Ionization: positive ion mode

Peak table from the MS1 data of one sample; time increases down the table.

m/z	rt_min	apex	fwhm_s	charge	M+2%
576.553	15.35	3.0e1	5	-	-
606.596	15.35	2.5e1	5	-	-
156.992	15.35	1.7e1	6	-	-
521.482	15.35	1.3e1	6	-	-
534.519	15.36	2.5e1	4	-	-
608.595	15.36	1.9e1	3	-	-
568.594	15.36	1.6e1	5	-	-
111.278	15.36	9.9e0	6	-	-
284.912	15.36	4.7e1	10	-	-
124.967	15.36	1.5e1	6	-	-
550.538	15.37	2.9e1	16	-	-
634.641	15.37	2.6e1	5	-	-
604.588	15.37	2.2e1	8	-	-
602.575	15.37	2.2e1	6	-	-
178.997	15.37	1.4e1	4	-	-
648.641	15.38	2.7e1	3	-	-
484.484	15.38	1.3e1	7	-	-
483.472	15.38	8.1e0	4	-	-
435.375	15.38	6.1e0	5	-	-
165.993	15.39	3.9e1	6	-	-
524.514	15.39	3.5e1	6	-	-
564.553	15.39	3.0e1	7	-	-
592.581	15.39	2.9e1	6	-	-
498.497	15.39	2.2e1	7	-	-
660.646	15.39	1.7e1	4	-	-
637.625	15.39	1.5e1	4	-	-
659.632	15.39	1.2e1	5	-	-
183.961	15.39	1.0e1	5	-	-
533.469	15.39	9.1e0	3	-	-
112.895	15.39	6.1e0	4	-	-
110.018	15.40	2.7e1	9	-	-
646.621	15.40	1.9e1	5	-	-
341.916	15.40	1.6e1	5	-	-
674.635	15.40	1.2e1	4	-	-
102.508	15.40	1.1e1	10	-	-
486.488	15.40	1.1e1	4	-	-
616.585	15.41	2.7e1	4	-	-
138.978	15.41	2.7e1	4	-	-
391.341	15.41	1.8e1	6	-	-
436.390	15.41	1.3e1	4	-	-
